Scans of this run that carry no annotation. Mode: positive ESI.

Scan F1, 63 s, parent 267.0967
92.0534 9
109.1040 8
110.0367 8
110.0769 6
119.0511 7
120.0479 60
121.0479 13
127.0868 6
137.0475 100
138.0333 8
140.9985 5
146.0411 5
147.0130 4
194.9766 5
199.9798 5
240.0295 4

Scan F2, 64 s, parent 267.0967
92.0543 15
107.0929 4
119.0441 4
120.0493 42
137.0485 100
180.0620 3
243.0140 3

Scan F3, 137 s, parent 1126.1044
118.0665 5
159.0935 4
188.0745 67
189.0760 8
203.0495 5
205.0977 100
206.0986 8
227.0765 6
390.1188 3
593.0827 3
814.0428 3
857.0153 4
922.0008 14

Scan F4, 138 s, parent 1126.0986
146.0649 4
188.0714 57
189.0777 7
205.0991 100
206.1000 14
922.0222 13
923.0123 6

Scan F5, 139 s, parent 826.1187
146.0607 5
159.0907 3
188.0708 57
189.0785 7
203.0559 4
205.0990 38
622.0291 100
623.0211 13
763.0697 3
770.3005 4
782.5295 3

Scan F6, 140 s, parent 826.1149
188.0716 38
205.0989 13
227.0794 8
622.0272 100
623.0334 14
624.0294 4

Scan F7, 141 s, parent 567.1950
101.0792 6
110.0698 6
129.1104 7
145.0524 7
147.1122 5
180.0889 13
181.0878 7
184.0465 6
188.0698 13
193.0837 5
194.1085 13
198.1266 5
285.1469 8
313.1393 100
314.1464 28
331.1459 8
332.1552 5
408.1352 6

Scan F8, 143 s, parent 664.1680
177.0306 19
185.0979 7
231.0393 12
254.0613 7
261.1300 9
293.0981 32
335.0887 8
437.1053 12
437.1487 100
438.1527 12
439.1433 15
503.1634 9
535.1340 13
566.1940 78
567.1914 20
568.1890 17
622.0461 10
664.1644 21

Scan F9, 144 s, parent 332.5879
84.0503 21
109.0546 16
114.0593 14
130.0516 89
131.0486 15
142.0541 20
142.0887 44
159.0626 16
177.0336 47
184.0982 43
189.0152 14
213.0777 25
213.1249 17
261.1259 100
291.0816 26
292.0933 32
293.1027 20
294.0883 14

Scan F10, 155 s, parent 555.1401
130.0560 9
136.0755 10
146.0887 7
153.0343 12
162.0217 13
167.0889 11
169.0665 13
170.0613 7
231.0406 18
233.0610 20
248.0582 100
249.0594 24
250.0641 8
286.1757 7
308.0847 10
373.1629 8
392.1546 7
426.1180 10

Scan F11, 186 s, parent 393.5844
136.0644 100
137.0654 9
173.0952 5
214.0732 3
226.1369 3
232.0818 6
243.0864 11
252.1076 3
323.1080 5
341.1232 10
342.1305 3
348.0708 8
359.1371 10

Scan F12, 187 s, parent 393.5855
97.0340 4
99.0437 4
120.0828 7
129.1056 4
136.0646 100
137.0694 10
159.0947 4
178.0719 12
197.0931 7
216.0676 5
228.1005 6
232.0804 9
243.0848 13
244.0767 4
323.1130 9
341.1234 18
348.0655 4
359.1318 8

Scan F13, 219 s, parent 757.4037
129.1064 16
133.0576 15
143.1196 9
183.1489 11
185.0937 21
215.1389 11
217.0869 10
226.1152 11
233.1282 10
243.1361 10
244.0905 12
256.1649 28
284.1618 100
285.1724 12
383.2301 61
384.2339 20
496.3130 25
497.2708 9

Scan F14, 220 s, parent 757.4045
185.0947 12
213.1603 8
215.1416 4
243.1332 10
244.0932 7
256.1653 30
262.0973 5
284.1595 100
285.1602 12
314.2026 4
342.2084 5
355.2241 3
375.1822 8
376.1958 3
383.2295 60
384.2290 11
474.2587 4
496.3064 19

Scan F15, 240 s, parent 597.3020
86.1048 10
120.0828 14
129.1089 13
171.1093 9
176.1100 11
177.1069 16
199.1051 9
209.0893 8
221.1285 100
222.1276 8
226.1604 13
244.1217 11
249.1187 25
277.1208 8
331.1606 15
376.1903 8
384.1882 8
574.2882 9

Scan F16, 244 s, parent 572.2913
84.0526 10
120.0847 100
121.0879 12
129.1076 33
183.1107 9
195.1150 12
199.1079 9
217.1321 24
226.1188 10
226.1568 10
276.1719 9
277.1163 14
297.1871 11
298.2003 9
325.1902 16
331.1609 38
438.2639 9
569.3557 13

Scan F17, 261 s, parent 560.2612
91.0428 6
136.0672 10
147.0776 6
195.1049 5
344.0561 5
384.0482 5
408.2220 6
520.2702 5
560.2622 100

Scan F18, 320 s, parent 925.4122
86.1036 3
136.0767 3
922.0093 100
923.0143 36

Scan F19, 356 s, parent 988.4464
120.0832 7
152.0727 27
361.2716 29
362.2733 7
502.2883 16
562.2899 9
580.3010 100
581.3107 36
610.3105 38
611.3185 9
628.3203 27
629.3287 6
646.3246 6
664.3505 7
790.3873 9
808.3945 9
826.3913 8
988.4514 17

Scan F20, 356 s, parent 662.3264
91.0634 10
105.0724 9
122.0671 10
128.0743 7
140.0727 17
152.0738 51
159.1125 7
188.0928 100
189.0992 6
206.1019 12
220.0361 27
294.0752 26
324.0875 7
359.2559 70
360.2647 25
560.2773 16
578.2875 24
579.2871 11

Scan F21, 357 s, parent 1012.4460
152.0722 17
385.2672 12
386.2711 7
526.2881 29
527.2922 7
604.3022 100
605.3032 30
606.2972 7
634.3188 33
635.3129 14
652.3216 27
653.3120 9
670.3356 8
688.3370 9
814.3802 8
850.4051 7
1010.4395 13
1012.4507 20

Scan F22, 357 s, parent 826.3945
102.0589 7
129.1071 10
135.0043 10
159.0975 8
184.0753 8
215.1361 13
220.0375 50
268.0534 8
291.1118 7
294.0719 8
361.2730 100
362.2772 22
430.1078 13
466.1187 8
580.2950 17
581.3042 12
610.3044 8
630.3224 7

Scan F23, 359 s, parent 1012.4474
152.0783 14
206.1044 11
245.1239 6
385.2715 20
386.2704 13
526.2939 13
527.3018 8
587.2856 8
604.3029 100
605.2998 24
606.2958 9
634.3141 19
635.3207 15
652.3190 6
670.3302 10
832.3863 8
1010.4416 9
1012.4440 27

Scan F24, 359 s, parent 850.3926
104.1099 6
120.0834 12
136.0791 9
152.0726 10
220.0382 29
249.1228 8
268.0504 6
275.1425 6
290.0314 6
385.2686 100
386.2745 24
437.2074 12
466.1276 10
470.1029 7
488.1150 8
604.2952 11
634.3015 6
807.9987 19

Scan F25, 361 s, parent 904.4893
104.1118 26
136.0794 4
147.0790 3
159.0933 4
227.1792 4
344.1686 3
431.2154 19
432.2113 5
437.1880 12
438.2004 3
490.2198 4
490.2863 100
491.2882 31
492.2983 9
658.2998 3

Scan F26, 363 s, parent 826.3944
140.0727 19
152.0730 36
188.0908 12
203.1804 11
206.1030 10
220.0349 31
350.1387 9
361.2734 95
362.2728 28
502.2943 13
562.2911 19
580.2999 100
581.3033 39
592.3041 13
610.3133 22
628.3154 25
629.3292 12
826.3996 12

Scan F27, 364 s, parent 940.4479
152.0739 23
184.0748 11
313.2723 15
314.2730 7
436.2768 7
454.2886 18
455.3023 8
457.2334 9
516.3047 36
517.3138 10
518.3262 10
532.3035 100
533.3029 29
562.3039 22
564.3068 11
565.3099 8
580.3217 23
904.4504 7

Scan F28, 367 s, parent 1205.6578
104.1119 21
169.1433 4
184.0750 7
204.0845 5
494.3117 5
516.3013 5
518.3225 47
518.3715 5
519.3296 28
540.3061 9
541.3134 5
542.3230 100
543.3267 30
544.3446 5
564.3087 21
565.3145 10
664.3406 4
1185.8137 3

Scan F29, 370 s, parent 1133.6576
104.1110 8
184.0758 3
494.3232 100
495.3227 22
496.3280 6
516.3020 12

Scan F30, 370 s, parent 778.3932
104.1116 14
124.0794 11
152.0740 31
170.0860 10
184.0731 31
188.0934 20
220.0351 14
313.2742 100
314.2751 14
315.2827 16
457.2275 15
494.3234 13
514.2894 19
516.2964 33
532.3052 92
533.3090 30
562.3046 13
580.3298 14

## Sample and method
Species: Mus musculus
Instrument: maXis 4G
Extract: methanol-water (7:3)
Material: liver
Treatment: glycocholic acid gavage
Dataset: Bile acids gavage experiment
